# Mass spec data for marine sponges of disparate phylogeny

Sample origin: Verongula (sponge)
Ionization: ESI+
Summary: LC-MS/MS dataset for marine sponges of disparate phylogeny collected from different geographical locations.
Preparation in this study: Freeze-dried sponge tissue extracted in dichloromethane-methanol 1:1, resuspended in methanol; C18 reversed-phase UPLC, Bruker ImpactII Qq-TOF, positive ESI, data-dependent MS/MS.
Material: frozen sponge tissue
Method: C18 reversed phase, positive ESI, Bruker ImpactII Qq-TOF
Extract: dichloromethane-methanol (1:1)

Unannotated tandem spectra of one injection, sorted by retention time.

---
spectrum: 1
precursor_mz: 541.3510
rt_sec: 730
m_z: [369.3369, 184.0738, 370.3405, 538.3875, 539.3892]
RelativeIntensity: [999, 379, 259, 97, 54]

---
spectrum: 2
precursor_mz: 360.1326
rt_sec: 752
m_z: [358.3672, 360.1319, 296.2945, 88.0757, 260.2010, 352.1194, 340.3563, 108.0814, 106.0863]
RelativeIntensity: [999, 382, 67, 66, 56, 55, 49, 45, 44]

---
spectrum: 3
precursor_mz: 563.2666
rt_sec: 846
m_z: [563.2650, 184.0730, 104.1071, 504.2526, 505.2544, 282.2779]
RelativeIntensity: [999, 166, 78, 72, 35, 22]

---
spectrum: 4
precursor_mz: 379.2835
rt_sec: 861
m_z: [379.2822, 377.3226, 376.3194]
RelativeIntensity: [999, 156, 54]

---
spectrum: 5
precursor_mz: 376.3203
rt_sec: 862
m_z: [376.3187]
RelativeIntensity: [999]

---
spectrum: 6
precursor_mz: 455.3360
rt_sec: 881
m_z: [455.3342, 85.0289, 105.0703]
RelativeIntensity: [999, 224, 45]

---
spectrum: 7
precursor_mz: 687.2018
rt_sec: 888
m_z: [318.8784, 316.8799, 84.0813, 669.3312, 687.1998, 237.9621, 369.1826, 129.1021, 239.9603, 670.3333, 320.8767, 282.2786, 401.9518, 313.1202, 181.0261, 464.9845, 319.8813, 399.9542]
RelativeIntensity: [999, 552, 444, 413, 375, 271, 208, 178, 154, 149, 141, 136, 124, 119, 117, 109, 89, 73]

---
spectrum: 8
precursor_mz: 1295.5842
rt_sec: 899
m_z: [659.2872, 660.2906, 637.3057, 638.3102, 661.2934, 1295.5842]
RelativeIntensity: [999, 362, 297, 131, 68, 52]

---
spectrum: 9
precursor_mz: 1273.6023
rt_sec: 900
m_z: [637.3060, 638.3092, 1273.6021, 581.2432, 639.3115]
RelativeIntensity: [999, 362, 130, 119, 76]

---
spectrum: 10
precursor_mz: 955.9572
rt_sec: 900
m_z: [637.3062, 638.3094, 581.2437, 582.2472, 639.3121]
RelativeIntensity: [999, 363, 276, 88, 78]

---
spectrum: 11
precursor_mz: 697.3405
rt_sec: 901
m_z: [637.3058, 581.2438, 659.2879, 638.3098, 525.1823, 393.0870, 582.2477, 337.0246, 639.3130, 526.1844, 147.1175, 660.2914, 394.0920]
RelativeIntensity: [999, 500, 399, 349, 253, 243, 160, 156, 77, 70, 63, 61, 42]

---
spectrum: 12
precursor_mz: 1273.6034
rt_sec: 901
m_z: [637.3056, 638.3090, 581.2431, 1273.6011, 639.3116, 582.2469]
RelativeIntensity: [999, 401, 137, 124, 89, 45]

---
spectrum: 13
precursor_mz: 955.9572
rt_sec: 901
m_z: [637.3054, 638.3089, 581.2430, 582.2471, 639.3124]
RelativeIntensity: [999, 365, 269, 87, 79]

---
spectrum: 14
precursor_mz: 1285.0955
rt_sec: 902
m_z: [637.3046, 659.2872, 638.3088, 660.2904, 581.2426, 639.3118, 1273.6036, 1274.6045]
RelativeIntensity: [999, 523, 360, 181, 84, 74, 60, 44]

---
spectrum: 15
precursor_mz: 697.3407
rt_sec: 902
m_z: [637.3055, 581.2433, 659.2880, 638.3096, 393.0866, 525.1809, 582.2473, 337.0242, 526.1841, 147.1169, 639.3120, 660.2922, 469.1186, 583.2504]
RelativeIntensity: [999, 515, 427, 364, 271, 243, 158, 146, 70, 64, 62, 53, 42, 41]

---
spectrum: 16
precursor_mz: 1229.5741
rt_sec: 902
m_z: [593.2758, 594.2792, 589.2443, 595.2829, 590.2478]
RelativeIntensity: [999, 393, 142, 84, 68]

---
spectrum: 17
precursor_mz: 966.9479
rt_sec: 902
m_z: [637.3056, 659.2878, 638.3091, 581.2432, 660.2905, 582.2473, 966.9478, 654.3320, 639.3122]
RelativeIntensity: [999, 586, 349, 292, 202, 104, 104, 101, 80]

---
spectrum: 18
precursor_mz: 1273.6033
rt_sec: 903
m_z: [637.3054, 638.3088, 581.2428, 1273.6010, 639.3110, 582.2458]
RelativeIntensity: [999, 398, 139, 111, 85, 45]

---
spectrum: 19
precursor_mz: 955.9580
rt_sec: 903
m_z: [637.3054, 638.3089, 581.2430, 582.2463, 639.3114]
RelativeIntensity: [999, 352, 281, 92, 72]

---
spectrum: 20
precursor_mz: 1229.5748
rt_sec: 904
m_z: [593.2758, 594.2789, 589.2449, 595.2822, 590.2478]
RelativeIntensity: [999, 390, 101, 82, 50]

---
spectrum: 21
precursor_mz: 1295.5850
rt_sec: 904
m_z: [659.2865, 660.2894, 637.3043, 638.3091, 661.2933, 1295.5824]
RelativeIntensity: [999, 359, 272, 125, 71, 52]

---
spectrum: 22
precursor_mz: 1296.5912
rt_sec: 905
m_z: [659.2875, 660.2900, 637.3041, 638.3097, 661.2945]
RelativeIntensity: [999, 343, 153, 81, 71]

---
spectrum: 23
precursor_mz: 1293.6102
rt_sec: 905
m_z: [659.2872, 637.3053, 660.2903, 638.3094, 654.3316, 661.2955]
RelativeIntensity: [999, 387, 310, 151, 73, 58]

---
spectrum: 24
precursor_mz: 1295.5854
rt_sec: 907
m_z: [659.2879, 660.2916, 637.3062, 638.3097, 1295.5857, 661.2927, 204.0869]
RelativeIntensity: [999, 357, 159, 85, 70, 66, 43]

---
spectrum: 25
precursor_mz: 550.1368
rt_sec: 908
m_z: [282.2796, 550.1357, 325.9214, 323.9229, 548.1381, 327.9193, 283.2827, 95.0867, 119.0863, 85.1009]
RelativeIntensity: [999, 495, 384, 220, 208, 180, 163, 72, 61, 48]

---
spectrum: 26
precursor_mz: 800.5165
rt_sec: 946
m_z: [184.0733, 204.0868, 186.0769, 185.0765, 407.1672]
RelativeIntensity: [999, 208, 59, 55, 42]

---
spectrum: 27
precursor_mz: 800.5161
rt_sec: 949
m_z: [184.0731, 204.0867, 186.0765, 407.1649, 185.0770, 126.0549, 350.1445, 332.1338, 138.0551, 205.0887]
RelativeIntensity: [999, 397, 97, 87, 68, 61, 61, 56, 51, 43]

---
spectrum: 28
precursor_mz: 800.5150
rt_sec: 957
m_z: [184.0735, 204.0869, 186.0760, 407.1664, 138.0549, 332.1337, 185.0775, 168.0659, 126.0551, 350.1460, 381.2971, 205.0908]
RelativeIntensity: [999, 512, 149, 124, 74, 73, 69, 69, 67, 62, 56, 48]

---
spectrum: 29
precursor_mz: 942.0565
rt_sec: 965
m_z: [282.2795, 378.9475, 603.1621, 376.9500, 283.2828, 601.1632, 380.9460, 630.1733, 605.1608, 604.1660, 405.9588, 628.1753, 632.1718, 602.1675, 379.9518, 631.1757, 278.8845, 403.9605]
RelativeIntensity: [999, 425, 401, 210, 187, 187, 176, 175, 173, 112, 91, 76, 72, 64, 54, 53, 52, 44]

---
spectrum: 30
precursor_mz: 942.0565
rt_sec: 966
m_z: [282.2791, 378.9476, 603.1620, 376.9499, 601.1639, 283.2823, 605.1602, 380.9454, 630.1730, 604.1648, 405.9589, 628.1741, 632.1703, 602.1667, 631.1756, 403.9610, 379.9511, 278.8842]
RelativeIntensity: [999, 430, 410, 202, 200, 184, 171, 170, 169, 123, 96, 80, 76, 65, 57, 53, 52, 51]

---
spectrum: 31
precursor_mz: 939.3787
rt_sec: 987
m_z: [939.3741, 184.0741, 204.0869, 918.3962, 282.2788, 494.2191, 119.0859, 919.3988, 493.2139]
RelativeIntensity: [999, 69, 62, 55, 48, 47, 46, 33, 30]

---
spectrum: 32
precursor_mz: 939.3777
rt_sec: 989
m_z: [939.3752, 918.3981, 494.2167, 493.2142, 184.0736, 282.2805, 919.4019, 119.0857, 204.0859, 800.3173, 378.9481, 375.1359]
RelativeIntensity: [999, 70, 41, 38, 31, 30, 28, 27, 20, 14, 14, 12]

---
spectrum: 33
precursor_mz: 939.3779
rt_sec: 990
m_z: [939.3745, 184.0732, 918.3968, 204.0861, 493.2140, 919.3981, 119.0859, 494.2208, 282.2797]
RelativeIntensity: [999, 91, 59, 39, 30, 28, 28, 26, 21]

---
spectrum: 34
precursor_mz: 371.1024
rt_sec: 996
m_z: [105.0704, 122.0970, 355.0713, 73.0473]
RelativeIntensity: [999, 214, 119, 68]

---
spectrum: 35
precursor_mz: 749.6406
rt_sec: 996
m_z: [184.0736, 115.0868, 749.6377, 732.5777, 474.3806, 185.0768, 733.5803, 116.0719, 236.1484]
RelativeIntensity: [999, 369, 213, 161, 108, 78, 74, 72, 60]

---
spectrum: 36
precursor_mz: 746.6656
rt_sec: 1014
m_z: [409.3291, 360.3243, 184.0737, 410.3329, 361.3277, 115.0871, 744.5919, 282.2802]
RelativeIntensity: [999, 548, 515, 253, 122, 55, 54, 43]

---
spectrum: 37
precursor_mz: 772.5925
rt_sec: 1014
m_z: [184.0738, 772.5920, 437.3243, 360.3231, 505.3342, 277.1797, 137.0597, 438.3292, 185.0773, 770.6024, 769.5956, 361.3275]
RelativeIntensity: [999, 355, 304, 239, 147, 144, 79, 62, 61, 47, 44, 41]

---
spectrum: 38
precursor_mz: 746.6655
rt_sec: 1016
m_z: [409.3293, 360.3244, 184.0736, 410.3329, 361.3278, 115.0869, 744.5918]
RelativeIntensity: [999, 575, 526, 257, 129, 54, 47]

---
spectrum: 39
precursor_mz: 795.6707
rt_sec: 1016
m_z: [409.3294, 184.0735, 410.3331]
RelativeIntensity: [999, 659, 251]

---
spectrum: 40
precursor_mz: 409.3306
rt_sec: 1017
m_z: [409.3293, 393.3507, 166.0994, 211.1489]
RelativeIntensity: [999, 64, 37, 36]

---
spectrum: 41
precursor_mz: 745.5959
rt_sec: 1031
m_z: [184.0733, 204.0863, 138.0550, 542.5125, 126.0551, 186.0759, 168.0650, 115.0870, 185.0766, 543.5173, 205.0894]
RelativeIntensity: [999, 416, 155, 115, 94, 85, 82, 53, 48, 47, 43]

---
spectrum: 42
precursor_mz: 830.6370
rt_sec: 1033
m_z: [184.0733, 830.6317, 563.3771, 828.5504, 185.0775]
RelativeIntensity: [999, 561, 150, 81, 55]

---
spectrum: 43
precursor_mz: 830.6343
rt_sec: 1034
m_z: [184.0734, 830.6324, 563.3752, 564.3807, 828.5527, 185.0765]
RelativeIntensity: [999, 614, 173, 60, 59, 56]

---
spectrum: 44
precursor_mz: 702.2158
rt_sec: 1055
m_z: [494.4931, 512.5031, 355.0692, 495.4954, 371.1011, 270.2790, 223.0639, 513.5054, 445.1196, 356.0699, 288.2897, 341.0160, 372.1019, 297.0816, 281.0500, 242.2470, 299.0619, 429.0876]
RelativeIntensity: [999, 725, 441, 355, 345, 329, 299, 244, 205, 155, 155, 153, 150, 122, 117, 115, 109, 108]

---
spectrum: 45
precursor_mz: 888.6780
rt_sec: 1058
m_z: [888.6725, 591.2589, 609.2697, 592.2615, 184.0728, 621.4170, 531.2390, 610.2725, 549.2483, 559.2318, 608.2612, 532.2408, 600.4388, 550.2512, 593.2664, 622.4211]
RelativeIntensity: [999, 598, 286, 246, 220, 183, 155, 135, 130, 118, 112, 66, 61, 55, 53, 52]

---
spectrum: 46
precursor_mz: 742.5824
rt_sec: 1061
m_z: [184.0735, 742.5803, 447.2923, 380.3161, 448.2968, 116.0713, 185.0771, 381.3201]
RelativeIntensity: [999, 403, 243, 223, 68, 58, 47, 45]

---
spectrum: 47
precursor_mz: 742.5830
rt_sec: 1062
m_z: [184.0735, 742.5802, 447.2929, 380.3165, 116.0711, 448.2953, 185.0765]
RelativeIntensity: [999, 428, 214, 153, 63, 46, 43]

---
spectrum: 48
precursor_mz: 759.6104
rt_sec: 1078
m_z: [184.0733, 204.0866, 138.0550, 556.5306, 168.0655, 126.0548, 186.0762, 557.5328, 144.0653, 185.0771]
RelativeIntensity: [999, 468, 168, 137, 99, 97, 92, 49, 46, 43]

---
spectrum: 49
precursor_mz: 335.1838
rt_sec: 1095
m_z: [197.9675, 278.8839, 276.8858, 199.9653, 198.9710, 277.8899]
RelativeIntensity: [999, 664, 488, 395, 60, 41]

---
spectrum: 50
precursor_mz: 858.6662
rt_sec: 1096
m_z: [858.6627, 184.0733, 563.3754, 856.7129, 542.3979, 564.3811]
RelativeIntensity: [999, 720, 264, 69, 62, 53]

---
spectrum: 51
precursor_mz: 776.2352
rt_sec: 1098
m_z: [371.1011, 355.0700, 445.1207, 223.0635, 281.0512, 372.1022, 341.0178, 266.9989, 299.0616, 73.0473, 356.0703, 359.0281, 297.0825, 285.0096, 446.1206, 373.0997, 184.0738, 503.1071]
RelativeIntensity: [999, 700, 434, 431, 383, 308, 281, 269, 261, 249, 241, 203, 181, 180, 167, 144, 137, 128]

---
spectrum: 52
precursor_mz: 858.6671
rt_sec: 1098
m_z: [858.6624, 184.0729, 563.3766, 564.3798, 542.3967, 117.0909, 856.7160, 541.3947]
RelativeIntensity: [999, 298, 204, 71, 60, 49, 33, 32]

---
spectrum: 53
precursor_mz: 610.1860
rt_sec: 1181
m_z: [355.0699, 610.1840, 73.0473, 221.0843, 266.9987, 147.0654, 281.0510, 356.0704, 285.0098, 149.0448, 239.0948, 299.0616, 357.0684, 400.9854, 267.9989, 222.0853, 282.0523, 418.9950]
RelativeIntensity: [999, 779, 630, 513, 428, 399, 381, 331, 304, 291, 256, 239, 170, 152, 114, 107, 100, 74]

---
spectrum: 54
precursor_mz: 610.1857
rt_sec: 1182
m_z: [355.0699, 610.1844, 73.0473, 221.0842, 281.0514, 266.9994, 149.0449, 147.0655, 285.0100, 356.0705, 299.0617, 239.0951, 400.9854, 357.0676, 282.0520, 267.9993, 222.0855, 286.0099]
RelativeIntensity: [999, 776, 689, 549, 448, 433, 379, 368, 360, 311, 267, 260, 170, 146, 124, 104, 101, 90]

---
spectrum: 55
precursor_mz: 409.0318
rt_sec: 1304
m_z: [409.0309, 407.0334, 86.0968, 87.1002, 226.9890, 224.9906]
RelativeIntensity: [999, 451, 390, 31, 26, 20]

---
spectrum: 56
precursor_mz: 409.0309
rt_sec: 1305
m_z: [409.0312, 407.0333, 86.0967, 226.9895, 224.9898]
RelativeIntensity: [999, 461, 434, 26, 20]

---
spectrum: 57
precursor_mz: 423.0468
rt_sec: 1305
m_z: [423.0470, 421.0488, 226.9886, 224.9913]
RelativeIntensity: [999, 504, 65, 57]

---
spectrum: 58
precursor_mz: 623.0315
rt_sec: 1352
m_z: [623.0326, 540.0067, 477.9883, 558.0164, 475.9948]
RelativeIntensity: [999, 779, 334, 299, 289]

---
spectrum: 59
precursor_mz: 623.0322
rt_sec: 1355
m_z: [623.0323, 540.0051, 477.9885, 475.9918]
RelativeIntensity: [999, 817, 358, 345]

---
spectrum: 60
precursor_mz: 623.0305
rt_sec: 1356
m_z: [623.0318, 540.0063, 477.9892, 558.0182, 413.9764, 475.9948, 393.9706]
RelativeIntensity: [999, 786, 446, 302, 286, 268, 246]

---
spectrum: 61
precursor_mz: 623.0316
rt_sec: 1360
m_z: [540.0074, 623.0327, 413.9768, 477.9894, 393.9708, 558.0189]
RelativeIntensity: [999, 914, 288, 284, 272, 272]

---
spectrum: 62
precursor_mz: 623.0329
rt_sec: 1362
m_z: [623.0336, 540.0059, 477.9873, 475.9929, 393.9704]
RelativeIntensity: [999, 958, 446, 421, 307]

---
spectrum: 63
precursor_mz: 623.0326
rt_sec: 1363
m_z: [623.0323, 540.0062, 558.0170, 477.9874, 393.9692, 475.9922]
RelativeIntensity: [999, 877, 458, 367, 327, 284]

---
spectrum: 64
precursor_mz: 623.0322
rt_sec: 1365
m_z: [623.0329, 540.0072, 477.9897, 393.9705, 455.9876, 413.9764, 558.0178]
RelativeIntensity: [999, 767, 416, 320, 320, 293, 291]

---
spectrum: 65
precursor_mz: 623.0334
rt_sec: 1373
m_z: [540.0065, 623.0323, 477.9879, 475.9930, 558.0172]
RelativeIntensity: [999, 989, 476, 411, 395]

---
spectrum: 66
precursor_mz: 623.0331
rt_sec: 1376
m_z: [623.0325, 540.0059, 477.9889, 393.9700]
RelativeIntensity: [999, 717, 303, 303]

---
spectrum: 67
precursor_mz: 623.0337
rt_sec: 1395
m_z: [623.0334, 540.0070, 477.9898, 475.9936, 558.0168]
RelativeIntensity: [999, 678, 386, 350, 315]

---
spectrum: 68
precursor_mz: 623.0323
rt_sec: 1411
m_z: [623.0316, 540.0078, 477.9901, 475.9928, 455.9887]
RelativeIntensity: [999, 932, 560, 399, 394]

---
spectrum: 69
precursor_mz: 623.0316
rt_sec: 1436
m_z: [540.0056, 623.0339, 477.9886, 475.9921, 558.0159, 393.9691]
RelativeIntensity: [999, 807, 540, 385, 352, 321]

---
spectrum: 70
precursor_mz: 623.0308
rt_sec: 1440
m_z: [623.0328, 540.0059, 413.9776, 558.0192, 477.9900]
RelativeIntensity: [999, 848, 334, 323, 317]

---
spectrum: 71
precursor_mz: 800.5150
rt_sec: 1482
m_z: [184.0730, 204.0865, 186.0757, 168.0654, 138.0545, 126.0551, 407.1661, 797.6256, 185.0754, 205.0896, 332.1334, 350.1459, 600.5568]
RelativeIntensity: [999, 906, 228, 144, 143, 127, 120, 77, 73, 69, 69, 63, 54]
